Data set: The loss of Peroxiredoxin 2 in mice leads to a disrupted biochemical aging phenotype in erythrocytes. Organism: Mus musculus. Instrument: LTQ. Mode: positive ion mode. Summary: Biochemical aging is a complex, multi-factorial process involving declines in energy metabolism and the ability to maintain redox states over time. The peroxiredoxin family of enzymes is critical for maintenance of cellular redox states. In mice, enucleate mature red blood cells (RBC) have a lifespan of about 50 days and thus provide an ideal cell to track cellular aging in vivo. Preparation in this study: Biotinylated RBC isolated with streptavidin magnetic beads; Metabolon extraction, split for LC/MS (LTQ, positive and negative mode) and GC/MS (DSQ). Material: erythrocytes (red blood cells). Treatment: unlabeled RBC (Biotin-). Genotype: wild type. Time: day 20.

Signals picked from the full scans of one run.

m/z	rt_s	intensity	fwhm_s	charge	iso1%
233.0	213	4.0e4	2	-	-
227.2	213	3.8e4	3	-	-
416.1	213	3.6e4	2	-	-
376.2	213	3.5e4	2	-	-
450.5	213	2.9e4	2	-	-
232.1	213	2.7e4	10	-	-
228.0	213	2.3e4	3	-	-
593.0	213	1.9e4	2	-	-
307.1	213	1.4e4	3	-	-
436.8	213	1.2e4	3	-	-
606.0	213	1.2e4	2	1	54
684.1	213	1.1e4	3	-	-
624.1	213	1.1e4	3	-	-
616.1	213	9.3e3	1	-	-
349.2	213	8.9e3	3	-	-
376.9	214	5.9e4	3	-	-
382.1	214	5.5e4	3	-	-
593.9	214	4.5e4	2	-	-
427.2	214	3.5e4	3	-	-
289.1	214	2.9e4	3	-	-
412.9	214	2.8e4	2	1	35
430.3	214	2.7e4	2	-	-
563.0	214	2.1e4	2	-	-
517.7	214	1.7e4	2	1	22
390.3	214	1.5e4	3	-	-
604.9	214	1.4e4	3	-	-
310.2	214	1.4e4	4	-	-
600.9	214	1.3e4	4	-	-
607.9	214	1.1e4	3	-	-
603.9	214	1.1e4	3	-	-
421.3	214	9.8e3	3	-	-
516.9	214	9.5e3	3	-	-
591.0	214	9.4e3	2	-	-
461.3	214	9.1e3	4	-	-
564.9	214	9.0e3	2	-	-
587.0	214	7.8e3	4	-	-
346.8	214	7.0e3	3	-	-
432.4	214	6.8e3	4	-	-
311.1	214	2.2e4	3	-	-
443.8	214	2.1e4	2	-	-
414.5	214	1.9e4	3	-	-
422.2	214	1.8e4	2	-	-
335.4	214	1.3e4	4	-	-
456.2	214	9.6e3	3	-	-
486.2	214	8.4e3	2	-	-
468.2	214	8.1e3	4	-	-
120.2	214	7.5e3	2	-	-
464.0	215	4.8e4	3	1	32
296.6	215	3.2e4	2	-	-
291.1	215	1.7e4	4	-	-
281.1	215	1.6e4	5	-	-
696.3	215	1.6e4	2	-	-
265.1	215	1.6e4	6	-	-
332.9	215	1.1e4	5	-	-
811.9	215	1.0e4	2	-	-
337.2	215	9.9e3	2	-	-
405.2	215	6.9e3	2	-	-
411.6	215	3.9e4	24	-	-
357.3	215	2.7e4	2	-	-
298.0	215	2.6e4	3	-	-
364.0	215	1.5e4	2	1	35
309.1	215	1.2e4	11	-	-
306.6	215	1.1e4	2	-	-
312.1	216	1.4e4	3	-	-
408.8	216	1.0e4	5	-	-
334.2	216	9.1e3	7	-	-
411.2	216	3.2e4	1	-	-
413.3	216	8.7e3	3	-	-
119.1	217	1.2e4	35	-	-
344.2	217	1.1e4	5	-	-
478.1	217	1.1e4	2	1	41
319.0	217	7.9e3	4	-	-
343.2	217	1.1e4	3	-	-
340.2	217	6.9e3	5	-	-
398.2	218	9.4e3	3	-	-
384.4	218	7.9e3	3	-	-
190.0	219	4.7e4	3	-	-
224.0	219	2.8e4	13	-	-
408.4	219	8.2e3	5	-	-
191.1	219	2.4e4	38	-	-
379.2	219	2.0e4	2	-	-
278.3	219	1.9e4	3	-	-
116.2	219	1.3e4	96	-	-
378.0	219	1.3e4	2	-	-
380.0	219	9.7e3	2	-	-
740.3	219	9.2e3	1	1	41
428.2	219	7.5e3	3	-	-
464.0	219	4.6e4	3	1	24
386.2	219	2.6e4	2	-	-
388.7	219	8.8e3	2	-	-
371.3	219	7.5e3	2	-	-
486.2	219	7.2e3	3	1	24
294.1	220	8.6e3	14	-	-
340.5	220	7.3e3	5	-	-
274.1	221	1.1e4	12	-	-
358.8	221	8.0e3	6	-	-
209.1	221	2.1e4	11	-	-
369.1	221	6.7e3	4	-	-
411.3	221	5.8e4	6	-	-
277.1	221	9.4e3	13	-	-
176.1	222	2.6e4	37	-	-
811.0	222	1.4e4	5	-	-
320.2	222	8.3e3	6	-	-
401.4	223	4.1e4	3	-	-
319.1	223	2.0e4	2	-	-
393.0	223	1.3e4	3	-	-
407.4	223	9.7e3	6	-	-
408.4	223	2.0e4	3	-	-
159.1	224	2.1e4	38	-	-
121.2	224	1.4e4	27	-	-
811.3	224	1.3e4	3	-	-
416.3	224	8.6e3	8	-	-
439.2	224	1.3e4	3	-	-
440.8	224	7.0e3	5	-	-
143.2	225	2.8e4	8	-	-
160.2	225	2.5e4	16	-	-
321.1	226	4.1e4	2	1	28
240.0	226	3.5e4	3	-	-
278.2	226	1.1e4	7	-	-
262.1	226	1.1e4	4	-	-
337.0	226	8.3e3	13	-	-
423.2	227	1.9e4	3	1	36
315.2	227	1.9e4	4	-	-
430.2	227	1.5e4	2	-	-
431.0	227	1.3e4	3	-	-
303.2	227	9.0e3	9	-	-
409.1	227	1.4e4	8	-	-
403.5	227	7.5e3	3	-	-
163.1	227	3.5e4	11	-	-
409.5	227	1.5e4	5	-	-
101.2	228	6.0e4	2	-	-
133.1	228	2.0e4	38	-	-
118.2	228	1.8e4	47	-	-
377.0	228	2.1e4	3	-	-
132.2	228	1.3e4	32	-	-
384.3	228	1.2e4	3	-	-
361.2	228	9.2e3	3	-	-
142.2	228	7.7e3	13	-	-
382.3	228	7.0e3	3	-	-
124.1	229	6.5e4	72	1	17
378.0	229	2.8e4	2	1	35
383.3	229	1.9e4	3	-	-
254.1	229	1.7e4	3	-	-
376.1	229	1.3e4	3	-	-
413.0	229	8.7e3	3	-	-
360.2	229	7.6e3	3	-	-
319.1	229	1.6e4	3	-	-
437.1	229	9.4e3	2	1	46
445.2	230	3.4e4	2	1	23
452.4	230	2.4e4	2	-	-
455.0	230	7.7e3	4	-	-
443.8	230	7.7e3	2	-	-
334.2	230	7.6e3	3	-	-
394.4	231	6.0e4	3	-	-
164.1	231	4.6e4	98	-	-
458.3	231	8.2e3	2	1	40
805.7	231	7.5e3	2	-	-
243.1	232	1.6e4	8	-	-
393.2	232	8.1e3	5	-	-
413.4	232	7.6e3	8	-	-
343.2	232	6.8e3	5	-	-
588.2	232	8.0e3	3	-	-
441.2	232	7.7e3	3	-	-
458.7	232	7.4e3	2	-	-
416.3	232	7.0e3	5	-	-
474.4	233	2.1e4	3	1	21
523.0	233	6.7e3	3	-	-
319.0	233	1.3e4	3	-	-
425.2	233	9.3e3	8	-	-
412.8	234	1.2e4	6	-	-
318.1	234	7.0e3	5	-	-
370.1	234	7.0e3	5	-	-
434.2	235	7.1e3	7	-	-
211.1	235	3.9e4	2	-	-
264.1	235	1.3e4	3	-	-
346.1	235	1.2e4	6	-	-
154.2	235	9.5e3	28	-	-
489.4	235	2.9e4	2	1	13
242.1	235	2.8e4	3	-	-
189.1	235	2.4e4	23	-	-
305.1	235	1.5e4	2	-	-
480.2	235	7.1e3	5	-	-
244.1	236	1.8e4	11	-	-
496.2	236	1.7e4	2	-	-
310.1	236	1.6e4	3	-	-
321.0	237	1.5e4	3	-	-
294.1	237	8.4e3	3	-	-
320.0	237	2.6e4	2	-	-
302.2	237	1.3e4	4	-	-
388.1	237	7.3e3	13	-	-
393.3	237	6.9e3	4	-	-
194.4	238	4.1e4	3	-	-
190.1	238	4.6e4	5	-	-
218.1	238	3.7e4	5	-	-
227.1	238	3.6e4	3	-	-
511.3	238	2.2e4	2	1	17
186.1	238	6.3e4	38	-	-
471.1	238	4.2e4	2	1	22
222.0	238	2.9e4	3	-	-
142.2	238	9.8e3	15	-	-
113.2	238	7.2e3	21	-	-
371.1	239	8.1e3	4	-	-
811.0	239	1.9e4	11	-	-
518.8	239	8.7e3	3	-	-
453.2	240	7.6e3	3	-	-
389.3	240	7.5e3	6	-	-
280.1	240	3.0e4	4	-	-
333.1	240	1.3e4	2	-	-
533.3	240	2.6e4	2	-	-
540.2	240	1.3e4	2	-	-
524.7	240	1.1e4	2	-	-
541.1	240	9.7e3	3	-	-
476.2	240	7.5e3	3	-	-
312.1	241	1.0e4	6	-	-
412.3	241	2.1e4	6	-	-
331.1	241	2.0e4	5	-	-
475.7	241	1.0e4	3	-	-
277.1	241	8.5e3	16	-	-
408.4	242	1.2e4	2	-	-
496.0	242	6.9e3	3	-	-
434.5	242	7.0e3	2	-	-
329.2	242	1.9e4	13	-	-
555.3	242	1.6e4	2	1	37
359.3	242	1.1e4	8	-	-
361.2	242	8.6e3	2	-	-
441.4	242	7.4e3	3	-	-
557.9	242	7.4e3	2	-	-
373.6	242	6.8e3	3	-	-
562.8	243	1.2e4	1	-	-
259.1	243	1.1e4	6	-	-
562.2	243	8.0e3	3	-	-
411.7	244	4.8e4	20	-	-
474.7	244	1.3e4	2	1	50
561.8	244	1.0e4	5	-	-
254.1	244	2.7e4	3	-	-
263.1	244	8.9e3	11	-	-
307.1	245	1.2e4	4	-	-
478.3	245	2.3e4	2	1	35
577.3	245	2.0e4	2	1	29
141.2	245	1.7e4	21	-	-
584.4	245	1.4e4	1	-	-
413.4	245	9.9e3	11	-	-
305.2	245	8.1e3	6	-	-
499.1	245	7.3e3	2	1	33
372.4	245	6.7e3	4	-	-
453.9	246	1.9e4	15	-	-
332.2	246	1.7e4	3	-	-
409.2	246	1.5e4	3	-	-
355.3	246	1.1e4	3	-	-
356.1	246	4.3e4	2	1	22
103.2	246	3.1e4	98	-	-
155.1	246	2.9e4	86	-	-
412.7	246	1.0e4	9	-	-
599.2	247	1.1e4	3	-	-
276.0	247	1.1e4	8	-	-
393.3	247	9.3e3	6	-	-
414.2	247	1.3e4	3	-	-
606.5	247	9.7e3	2	-	-
284.2	248	1.3e4	12	-	-
270.1	248	2.8e4	2	-	-
292.2	248	1.2e4	4	-	-
294.2	248	9.6e3	3	-	-
333.2	248	8.4e3	7	-	-
340.3	248	7.3e3	8	-	-
369.2	248	1.0e4	6	-	-
621.5	249	1.3e4	2	-	-
628.6	249	1.1e4	3	-	-
368.2	249	9.2e3	3	-	-
409.7	249	1.6e4	5	-	-
326.3	249	1.2e4	6	-	-
361.2	249	9.0e3	4	-	-
362.3	249	6.7e3	4	-	-
321.2	250	1.0e4	7	-	-
360.2	250	7.7e3	5	-	-
403.3	250	7.3e3	5	-	-
302.1	250	1.4e4	5	-	-
322.2	250	1.1e4	6	-	-
406.5	250	1.1e4	4	-	-
253.3	251	3.9e4	2	-	-
255.1	251	3.5e4	2	-	-
410.9	251	3.4e4	5	-	-
226.1	251	1.8e4	3	-	-
405.5	251	1.3e4	2	-	-
606.0	251	1.1e4	3	-	-
643.4	251	8.8e3	2	-	-
402.6	251	8.3e3	3	-	-
428.0	251	6.9e3	9	-	-
194.2	251	5.8e4	3	-	-
303.1	251	1.6e4	4	-	-
327.2	251	1.3e4	9	-	-
650.3	251	1.1e4	2	-	-
339.1	251	8.6e3	2	-	-
315.2	251	1.9e4	2	-	-
810.5	251	1.3e4	8	-	-
388.4	251	1.3e4	2	-	-
416.2	251	9.6e3	2	-	-
427.4	251	7.1e3	3	-	-
390.1	252	4.8e4	2	-	-
389.3	252	1.2e4	3	-	-
372.2	252	8.0e3	4	-	-
471.4	252	6.9e3	4	-	-
671.3	252	3.7e4	2	-	-
373.1	252	2.7e4	3	-	-
444.1	252	1.2e4	4	-	-
449.1	252	1.1e4	3	1	42
592.9	253	4.8e4	2	1	29
670.9	253	4.3e4	2	-	-
642.4	253	1.4e4	2	-	-
458.5	253	7.2e3	3	-	-
671.9	253	3.1e4	2	-	-
412.1	253	2.9e4	3	-	-
376.1	253	1.1e4	4	-	-
475.3	253	7.4e3	3	-	-
449.7	253	6.9e3	3	-	-
154.3	253	1.0e4	3	-	-
353.2	253	7.2e3	3	-	-
687.6	254	9.0e3	1	-	-
469.0	254	7.7e3	6	-	-
344.2	254	8.9e3	3	-	-
337.3	254	6.8e3	4	-	-
409.3	255	1.1e4	4	-	-
264.1	256	1.6e4	5	-	-
408.7	256	1.6e4	7	-	-
946.1	256	1.4e4	5	-	-
688.4	256	1.2e4	2	1	44
320.1	256	8.0e3	5	-	-
174.2	256	4.3e4	34	-	-
157.1	256	3.5e4	30	-	-
355.2	256	1.6e4	3	-	-
392.1	256	1.4e4	11	-	-
140.2	256	9.8e3	15	-	-
521.2	256	9.8e3	2	1	43
371.0	256	7.8e3	3	-	-
427.9	256	6.9e3	6	-	-
390.1	257	3.4e4	3	-	-
294.1	257	1.7e4	5	-	-
373.2	257	1.6e4	2	-	-
148.3	257	3.1e4	74	-	-
372.1	257	2.4e4	2	-	-
389.3	257	1.7e4	3	-	-
361.2	257	8.9e3	9	-	-
302.2	258	5.2e4	2	-	-
303.3	258	2.3e4	2	-	-
411.0	258	4.2e4	7	-	-
349.1	258	7.6e3	3	-	-
357.2	258	8.6e3	4	-	-
508.3	258	8.4e3	3	1	43
376.1	258	7.6e3	6	-	-
375.2	259	8.5e3	2	-	-
448.2	259	1.9e4	6	-	-
422.2	259	9.6e3	2	-	-
423.1	259	6.9e3	3	-	-
427.1	260	1.2e4	3	-	-
445.2	260	7.3e3	5	-	-
314.2	260	3.8e4	2	-	-
810.9	260	2.0e4	10	-	-
305.1	261	8.8e3	3	-	-
149.0	261	6.8e4	80	-	-
537.6	261	1.5e4	2	-	-
363.1	261	7.2e3	4	-	-
410.6	262	2.5e4	6	-	-
812.1	262	1.3e4	9	-	-
362.1	262	1.0e4	2	-	-
336.7	262	1.0e4	7	-	-
449.2	262	1.1e4	4	-	-
117.2	262	1.6e4	14	-	-
122.3	262	8.3e3	14	-	-
530.1	262	7.6e3	3	-	-
545.9	263	7.3e3	2	-	-
403.3	263	7.1e3	18	-	-
552.0	263	6.9e3	4	-	-
567.1	263	9.0e3	2	-	-
413.3	264	1.2e4	8	-	-
584.1	264	1.0e4	3	-	-
576.1	264	9.7e3	2	-	-
414.2	264	7.3e3	3	-	-
410.2	265	2.4e4	15	-	-
618.3	265	1.2e4	4	1	34
312.4	265	8.6e3	3	-	-
583.2	265	8.4e3	2	-	-
381.5	265	7.5e3	4	-	-
382.2	265	4.6e4	2	-	-
387.3	265	2.5e4	2	-	-
343.2	265	1.5e4	6	-	-
348.2	265	8.2e3	6	-	-
338.1	265	3.0e4	2	-	-
281.1	265	2.2e4	3	-	-
222.1	265	2.1e4	10	-	-
386.4	265	9.2e3	3	-	-
341.2	265	7.7e3	22	-	-
428.1	265	7.7e3	4	-	-
586.6	265	6.6e3	2	-	-
596.5	266	1.6e4	2	-	-
810.4	266	1.4e4	10	-	-
351.2	266	6.7e3	2	-	-
231.1	266	3.8e4	3	-	-
812.3	266	1.4e4	5	1	57
306.1	266	1.2e4	15	-	-
346.2	266	1.1e4	11	-	-
483.2	266	9.0e3	3	-	-
